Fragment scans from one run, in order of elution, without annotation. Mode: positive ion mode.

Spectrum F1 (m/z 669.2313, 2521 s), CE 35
(251.1565 79)  (315.7034 6)  (364.9706 17)  (371.3310 4)  (383.0463 28)  (457.2714 4)  (494.1215 5)  (497.1985 4)  (502.5778 4)  (507.3893 14)  (514.6584 22)  (515.2893 100)  (582.2052 4)  (589.2509 4)  (603.5561 11)  (604.7100 3)  (626.6178 3)  (631.4185 3)  (637.2915 4)  (639.3163 5)  (650.4377 13)  (651.3057 19)

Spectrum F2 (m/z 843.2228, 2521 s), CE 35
(286.1807 4)  (301.1966 39)  (463.2466 53)  (549.1984 72)  (595.2562 11)  (625.2381 3)  (667.2384 4)  (681.2484 48)  (711.2198 100)  (799.3510 4)

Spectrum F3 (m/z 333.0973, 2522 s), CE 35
(126.9741 10)  (139.0237 4)  (154.9481 100)  (160.9780 14)  (177.0615 12)  (179.0306 3)  (195.0484 14)  (283.1385 7)  (314.2221 4)  (315.0943 49)

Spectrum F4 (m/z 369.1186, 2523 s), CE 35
(144.9124 5)  (176.9895 100)  (327.0703 4)  (350.3534 6)  (351.3232 10)

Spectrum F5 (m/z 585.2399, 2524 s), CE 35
(231.0881 4)  (266.1758 4)  (299.2739 4)  (354.8839 4)  (383.2520 7)  (405.2815 100)  (406.8398 7)  (409.2277 14)  (423.0941 7)  (433.0685 5)  (437.2253 5)  (519.2795 4)  (520.8663 4)  (531.8914 8)  (537.4691 3)  (541.2390 6)  (549.0323 25)  (555.0970 8)  (567.1121 57)  (572.4758 8)  (573.7306 5)  (576.5832 9)

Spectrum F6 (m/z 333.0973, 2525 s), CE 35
(126.9524 11)  (139.0388 4)  (154.9454 100)  (160.9541 15)  (177.0123 14)  (179.0278 4)  (195.0299 15)  (283.1674 8)  (315.1081 49)

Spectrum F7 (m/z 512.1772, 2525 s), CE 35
(333.1416 100)  (466.1557 6)  (494.5644 8)

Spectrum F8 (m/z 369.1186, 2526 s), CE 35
(144.9776 4)  (176.9877 100)  (327.2582 3)  (351.2433 6)

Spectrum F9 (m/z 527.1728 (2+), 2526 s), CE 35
(241.2079 4)  (372.1616 6)  (388.2712 4)  (410.1586 11)  (421.3209 4)  (444.1687 4)  (453.1918 48)  (462.1397 100)  (462.8970 8)  (485.1434 3)  (489.1987 18)  (509.3480 7)  (518.1693 12)  (743.2292 3)

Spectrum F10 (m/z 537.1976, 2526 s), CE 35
(181.0763 35)  (208.0974 33)  (249.0653 33)  (275.1041 26)  (279.1111 57)  (329.2246 27)  (332.9586 28)  (338.3541 24)  (359.2621 35)  (362.2641 26)  (389.1004 31)  (417.1473 29)  (432.2815 28)  (458.7675 29)  (473.2572 95)  (487.4547 37)  (494.8813 26)  (502.1550 29)  (520.6677 33)  (521.4446 100)  (522.8709 28)  (528.7829 29)

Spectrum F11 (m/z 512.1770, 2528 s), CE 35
(315.0432 3)  (333.1298 100)  (494.2557 7)

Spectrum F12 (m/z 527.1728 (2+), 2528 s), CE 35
(241.1010 4)  (372.2166 7)  (388.1028 4)  (410.1565 13)  (421.3302 5)  (444.2162 5)  (453.1743 40)  (462.1348 100)  (462.7440 4)  (485.2230 3)  (489.1748 19)  (509.1427 3)  (518.1401 11)  (665.2028 3)  (743.3679 3)  (795.2894 3)

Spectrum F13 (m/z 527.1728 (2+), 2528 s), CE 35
(372.3506 6)  (410.1948 8)  (410.8718 3)  (421.1752 3)  (444.4365 3)  (453.4063 40)  (462.3350 100)  (489.4123 20)  (509.3609 4)  (518.3600 12)  (743.2162 3)

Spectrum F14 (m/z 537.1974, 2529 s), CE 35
(183.0605 26)  (222.1849 26)  (330.2143 22)  (361.2292 21)  (381.2820 70)  (389.1226 38)  (405.2417 34)  (408.4885 30)  (473.3325 21)  (489.0312 21)  (490.2659 21)  (501.4168 40)  (502.3187 63)  (520.2819 66)  (523.8938 17)  (529.3649 100)

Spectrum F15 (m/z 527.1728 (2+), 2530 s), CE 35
(241.1226 4)  (310.9686 3)  (372.1700 7)  (388.2626 4)  (410.1949 13)  (421.2987 4)  (444.3172 4)  (453.2458 56)  (462.1824 100)  (462.7951 6)  (485.1949 5)  (489.1884 21)  (509.1863 5)  (518.1830 11)  (743.2846 4)

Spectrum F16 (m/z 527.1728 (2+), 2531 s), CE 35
(241.1637 4)  (372.3116 7)  (410.4094 11)  (444.2031 3)  (453.4208 43)  (462.4033 100)  (489.3655 18)  (509.4287 4)  (518.4169 12)

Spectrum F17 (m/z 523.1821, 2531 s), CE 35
(160.9242 33)  (251.1405 68)  (279.3238 19)  (319.8565 30)  (343.3025 99)  (359.1440 28)  (393.3419 47)  (413.3815 17)  (425.4462 26)  (477.2267 84)  (479.4351 100)  (493.1241 34)  (505.1984 38)  (507.2510 23)

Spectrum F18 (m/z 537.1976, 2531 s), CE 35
(306.2014 22)  (318.3218 15)  (344.0673 20)  (375.8265 26)  (393.4546 25)  (398.4002 23)  (405.6962 19)  (456.7017 33)  (462.9846 31)  (466.3974 25)  (478.0485 22)  (489.2258 22)  (491.1492 80)  (493.8253 19)  (502.3226 28)  (507.2063 25)  (520.4251 100)  (521.1915 23)  (529.3917 88)

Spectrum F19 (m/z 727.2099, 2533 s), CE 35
(271.0776 100)  (403.2031 6)  (433.0615 91)  (565.1589 94)

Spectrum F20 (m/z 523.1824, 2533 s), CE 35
(243.2023 27)  (250.1119 27)  (251.3153 69)  (315.2106 33)  (333.1743 16)  (347.4253 16)  (349.0502 31)  (354.4115 16)  (361.1277 22)  (363.1894 18)  (373.3667 19)  (395.9893 18)  (433.0764 16)  (474.6956 12)  (476.2709 20)  (477.2044 37)  (479.3328 100)  (481.7960 11)  (487.2542 19)  (493.2188 19)  (505.5116 47)  (513.5685 13)

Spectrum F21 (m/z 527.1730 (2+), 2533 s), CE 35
(241.2448 4)  (372.3666 8)  (410.2177 9)  (410.9129 4)  (421.2117 3)  (444.1867 3)  (453.3748 48)  (462.3513 100)  (489.3853 19)  (509.3544 5)  (518.3708 14)

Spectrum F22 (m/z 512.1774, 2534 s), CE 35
(154.8359 8)  (259.0775 10)  (269.1847 10)  (279.2512 7)  (287.0401 9)  (295.2426 7)  (333.0834 100)  (334.2438 41)  (350.1631 11)  (383.4742 12)  (439.3223 20)  (448.2352 29)  (451.1898 7)  (467.2036 10)  (471.7504 7)  (475.2210 8)  (494.6511 9)  (495.3372 43)  (496.0596 8)  (498.5125 7)  (500.6694 12)  (504.2344 25)

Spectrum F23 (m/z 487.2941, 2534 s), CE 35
(423.3842 5)  (451.3794 12)  (469.3454 100)

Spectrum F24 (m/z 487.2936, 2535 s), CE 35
(423.4761 5)  (451.4102 13)  (469.3509 100)

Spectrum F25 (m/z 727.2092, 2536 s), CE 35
(271.1414 100)  (403.2466 5)  (433.1870 95)  (565.2232 96)

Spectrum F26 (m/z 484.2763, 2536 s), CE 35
(228.1523 8)  (285.3174 5)  (331.2899 10)  (333.4138 11)  (335.2487 38)  (353.3810 51)  (354.3292 13)  (379.4177 12)  (380.9569 6)  (398.2072 10)  (410.3092 16)  (412.5087 12)  (418.9296 18)  (420.4896 8)  (441.3335 14)  (443.2056 5)  (448.2382 11)  (466.4653 100)  (467.3764 92)  (470.2905 8)

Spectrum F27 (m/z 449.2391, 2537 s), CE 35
(149.1572 8)  (179.0479 6)  (228.8954 8)  (269.1152 13)  (287.2330 19)  (301.6901 10)  (325.2970 6)  (327.2908 6)  (332.3088 8)  (355.3078 10)  (366.9887 16)  (373.1206 5)  (374.2780 14)  (375.1170 15)  (383.4395 24)  (392.0156 8)  (395.1361 15)  (413.2368 18)  (430.7000 49)  (431.3354 100)  (439.8715 20)

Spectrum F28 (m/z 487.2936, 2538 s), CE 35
(423.3449 5)  (451.4470 11)  (469.3560 100)

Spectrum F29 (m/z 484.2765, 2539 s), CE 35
(274.9767 9)  (282.0909 9)  (285.2102 4)  (333.1390 5)  (335.2111 45)  (349.0423 7)  (353.0984 24)  (354.2278 12)  (372.3949 4)  (380.1396 5)  (381.8078 9)  (391.1623 8)  (398.3625 6)  (409.4776 11)  (419.2443 15)  (441.2332 5)  (448.3480 4)  (449.4017 4)  (455.0399 7)  (466.3906 78)  (467.3652 100)  (475.2780 10)

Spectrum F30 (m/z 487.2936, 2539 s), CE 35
(423.3934 5)  (451.4034 13)  (452.4826 5)  (469.3843 100)  (470.3696 38)

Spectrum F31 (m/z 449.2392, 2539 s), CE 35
(176.9466 11)  (200.9795 10)  (255.1276 13)  (269.1201 21)  (311.1364 23)  (313.2274 10)  (316.1882 14)  (319.3896 15)  (333.1080 14)  (354.3335 15)  (360.3979 20)  (373.0170 17)  (377.4256 8)  (383.8850 25)  (384.8986 9)  (408.3439 20)  (411.2357 45)  (413.0835 10)  (417.1768 15)  (421.2356 12)  (431.1378 100)  (439.9022 26)

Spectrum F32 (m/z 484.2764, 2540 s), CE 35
(285.1171 8)  (321.3828 8)  (335.1900 65)  (345.0145 9)  (353.2419 26)  (397.3133 10)  (422.3041 19)  (438.3354 22)  (440.2961 11)  (446.2458 18)  (448.4830 24)  (453.2785 9)  (457.2251 8)  (466.4781 84)  (467.3950 100)  (470.1597 6)  (475.0282 20)  (475.9419 8)

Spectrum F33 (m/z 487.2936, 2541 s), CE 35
(423.4500 4)  (451.4034 12)  (452.4969 6)  (469.3952 100)  (470.4138 41)

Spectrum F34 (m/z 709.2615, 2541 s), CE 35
(251.1324 100)  (365.2838 18)  (382.2885 10)  (383.1075 29)  (461.3287 3)  (527.3574 3)  (544.3137 11)  (545.2708 32)  (546.2593 6)  (677.4644 14)  (690.2966 10)  (691.3871 14)

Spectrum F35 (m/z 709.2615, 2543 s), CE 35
(250.0080 8)  (251.0968 100)  (289.1693 3)  (364.4458 4)  (365.2039 19)  (382.2802 9)  (383.0925 34)  (544.5185 16)  (545.3430 36)  (677.3898 14)  (690.2534 10)  (691.4042 14)

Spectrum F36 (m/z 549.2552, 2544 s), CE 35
(193.1985 20)  (211.0685 49)  (364.0980 12)  (369.2605 17)  (373.1574 50)  (383.3766 11)  (386.6761 11)  (387.3160 51)  (400.7803 21)  (401.3849 46)  (403.4501 10)  (405.2746 10)  (418.2650 29)  (419.1325 39)  (427.1838 12)  (469.0620 12)  (473.2225 14)  (488.4280 15)  (505.2044 27)  (513.2338 21)  (530.4485 37)  (531.3103 100)

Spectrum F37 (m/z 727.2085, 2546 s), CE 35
(271.1497 63)  (272.2194 7)  (415.1199 3)  (433.0693 79)  (434.0347 7)  (547.1082 5)  (565.0938 100)  (566.2332 14)  (709.3004 11)  (710.4438 3)

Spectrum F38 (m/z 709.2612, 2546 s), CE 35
(250.0806 8)  (251.0921 100)  (365.1497 19)  (382.2088 8)  (383.0076 34)  (544.1706 6)  (545.1105 40)  (665.2971 3)  (677.4099 15)  (690.3654 9)  (691.3829 12)

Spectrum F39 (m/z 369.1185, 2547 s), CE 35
(136.9965 7)  (141.0081 4)  (169.0486 3)  (177.0671 24)  (186.9852 5)  (193.1220 100)  (197.0428 7)  (214.9967 23)  (233.0825 5)  (235.1156 37)  (277.1548 10)  (305.1224 7)  (315.2746 3)  (323.2117 5)  (327.1832 3)  (333.0960 23)  (351.2610 28)

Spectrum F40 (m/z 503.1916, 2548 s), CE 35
(161.0302 11)  (175.1053 9)  (179.0004 4)  (291.2297 10)  (311.2148 42)  (323.1395 100)  (341.2317 28)  (371.1074 5)  (485.2948 11)

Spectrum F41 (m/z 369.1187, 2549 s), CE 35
(137.0197 7)  (141.0049 5)  (168.9666 4)  (176.8776 9)  (187.0340 6)  (193.1111 100)  (197.0475 7)  (215.0456 21)  (233.0805 3)  (235.0898 41)  (277.0598 14)  (305.0678 5)  (315.0749 3)  (323.0312 3)  (327.3040 3)  (333.1475 23)  (351.0350 26)

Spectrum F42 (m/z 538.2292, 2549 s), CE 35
(311.1462 37)  (323.1435 12)  (341.1372 32)  (359.1402 4)  (407.3012 18)  (408.2715 41)  (432.2874 4)  (437.3984 5)  (462.3499 10)  (473.0587 5)  (503.0374 100)  (520.1345 10)

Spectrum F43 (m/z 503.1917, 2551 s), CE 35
(161.0149 9)  (175.0267 6)  (217.1208 4)  (291.1985 10)  (311.2091 41)  (323.1420 100)  (341.1880 21)  (485.1754 9)

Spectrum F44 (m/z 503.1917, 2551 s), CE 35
(161.0680 11)  (175.0881 8)  (179.0163 3)  (187.0423 4)  (217.1049 5)  (291.3658 8)  (292.3107 5)  (311.1542 38)  (312.2349 24)  (323.1450 100)  (324.1789 55)  (341.0441 25)  (342.1585 12)  (485.1206 7)  (486.2566 6)

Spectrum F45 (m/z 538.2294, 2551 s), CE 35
(185.1348 7)  (217.0256 6)  (311.2044 19)  (317.1537 9)  (323.2102 16)  (340.6840 25)  (341.3126 15)  (358.9563 9)  (372.2548 10)  (390.2413 24)  (392.1541 7)  (395.7339 5)  (407.2580 35)  (408.2202 77)  (422.0621 5)  (462.2843 13)  (463.2018 10)  (494.3305 14)  (503.0846 100)  (523.3062 9)  (524.8675 16)  (529.7166 14)

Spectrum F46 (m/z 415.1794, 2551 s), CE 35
(154.8108 5)  (197.0218 5)  (217.1149 6)  (235.1470 17)  (252.2407 5)  (259.1738 68)  (277.1662 100)  (295.2798 5)  (299.0269 6)  (340.9280 5)  (353.3936 9)  (365.9908 9)  (369.0504 8)  (371.9476 14)  (379.2911 12)  (382.7450 6)  (383.3480 9)  (396.7819 58)  (397.4171 92)  (400.1991 5)  (403.2469 5)  (406.1633 16)

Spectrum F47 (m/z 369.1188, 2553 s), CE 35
(137.0057 6)  (141.0193 4)  (169.0238 4)  (176.9570 6)  (187.0625 7)  (193.0328 100)  (197.0422 7)  (214.9947 18)  (233.0140 4)  (235.0667 39)  (277.0831 9)  (305.1108 6)  (323.2264 4)  (333.1641 24)  (350.4183 5)  (351.2117 27)

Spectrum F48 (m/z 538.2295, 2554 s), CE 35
(311.1671 26)  (323.2709 21)  (341.0914 33)  (358.9126 22)  (407.3336 3)  (408.2542 3)  (502.4349 16)  (503.0905 100)

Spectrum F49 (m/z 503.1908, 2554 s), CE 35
(161.0127 14)  (162.0332 6)  (175.0963 7)  (176.0071 4)  (179.0544 4)  (217.1236 5)  (291.1165 6)  (292.1344 8)  (293.1707 7)  (311.2600 24)  (312.2647 28)  (313.2513 29)  (323.1230 53)  (324.2167 70)  (325.1938 100)  (341.0996 15)  (342.0978 23)  (343.1903 30)  (487.3125 22)

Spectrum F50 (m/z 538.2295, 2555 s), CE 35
(311.1840 15)  (312.3384 11)  (323.1686 12)  (324.2715 18)  (333.1871 4)  (341.1569 23)  (342.0136 9)  (344.1837 4)  (358.9509 17)  (377.1127 9)  (385.1247 4)  (409.2342 23)  (467.4905 4)  (472.8155 3)  (495.0003 12)  (503.0347 91)  (504.0877 100)  (506.6664 5)  (510.9184 3)  (516.5897 5)  (520.7200 8)  (521.3269 20)

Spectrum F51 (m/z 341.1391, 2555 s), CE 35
(136.9387 58)  (147.0457 3)  (161.0456 15)  (175.0321 41)  (179.0269 4)  (217.0978 11)  (291.1611 6)  (309.1824 4)  (311.1923 28)  (313.2825 4)  (323.1082 100)

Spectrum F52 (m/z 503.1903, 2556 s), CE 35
(161.0239 10)  (162.0364 6)  (163.0527 6)  (175.1796 9)  (176.0928 6)  (187.0394 4)  (217.0456 4)  (218.0485 3)  (291.1293 5)  (292.2767 8)  (293.2481 8)  (311.1714 26)  (312.1316 36)  (313.2433 34)  (323.1932 60)  (324.1781 97)  (325.2437 100)  (341.1485 13)  (342.0993 22)  (343.1331 26)  (486.2339 7)  (487.2532 15)

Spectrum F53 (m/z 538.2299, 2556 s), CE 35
(311.2390 21)  (312.0657 14)  (323.2235 11)  (324.3032 11)  (341.0827 34)  (342.1511 22)  (359.0652 17)  (360.0855 16)  (409.2255 7)  (502.9137 100)  (503.9955 100)  (504.7343 7)  (521.1794 7)

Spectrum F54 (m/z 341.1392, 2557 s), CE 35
(136.9282 64)  (146.9340 3)  (161.0330 18)  (175.0734 49)  (179.0513 6)  (217.0620 11)  (291.2563 7)  (309.2394 4)  (311.2111 28)  (313.2347 5)  (323.1606 100)  (325.2816 3)

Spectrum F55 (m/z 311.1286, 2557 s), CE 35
(137.0386 5)  (187.0286 13)  (247.1577 6)  (251.1138 14)  (279.1461 100)  (281.0910 6)  (283.1698 4)  (296.1372 24)

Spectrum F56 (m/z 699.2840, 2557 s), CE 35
(669.3870 6)  (681.3655 100)

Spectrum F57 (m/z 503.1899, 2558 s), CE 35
(160.9951 10)  (162.0777 5)  (175.0296 8)  (176.1141 5)  (179.0863 5)  (217.1507 4)  (217.9968 5)  (291.2191 8)  (292.1686 8)  (293.1567 7)  (311.1255 25)  (312.1605 36)  (313.2408 35)  (323.1339 63)  (324.1722 90)  (325.1890 100)  (341.0889 17)  (342.1219 26)  (343.1804 24)  (486.2621 4)  (487.2689 17)

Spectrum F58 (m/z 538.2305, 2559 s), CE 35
(311.1582 16)  (312.1885 16)  (323.2343 16)  (324.2892 10)  (341.1107 30)  (342.2065 17)  (358.9236 18)  (359.9619 12)  (502.2223 6)  (503.0446 71)  (504.0029 100)  (521.3181 4)

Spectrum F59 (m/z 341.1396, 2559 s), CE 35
(136.9260 65)  (146.9361 4)  (160.9666 17)  (174.9797 44)  (179.0229 6)  (217.0872 9)  (291.2607 5)  (309.1936 4)  (311.1224 35)  (313.1176 5)  (322.0883 4)  (323.1357 100)

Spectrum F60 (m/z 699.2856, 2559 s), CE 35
(669.5216 5)  (681.3731 100)

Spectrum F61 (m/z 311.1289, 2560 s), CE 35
(137.0684 5)  (187.0748 15)  (247.0761 5)  (251.1599 12)  (279.1463 100)  (281.1534 4)  (283.1356 3)  (296.1442 19)

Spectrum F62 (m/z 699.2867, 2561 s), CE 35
(651.3724 4)  (669.2730 7)  (681.3696 100)

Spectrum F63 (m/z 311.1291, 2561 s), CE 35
(136.9680 5)  (187.0562 14)  (247.0725 5)  (251.1605 13)  (279.1252 100)  (281.0916 4)  (283.1209 4)  (296.1567 18)

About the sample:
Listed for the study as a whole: Petroselinum crispum, blank sample
Instrument: LTQ-FT (Thermo Fisher Scientific)
This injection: organism: Petroselinum crispum; cultivar: Paramount; tissue: root
Data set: LC-MS analysis of parsley
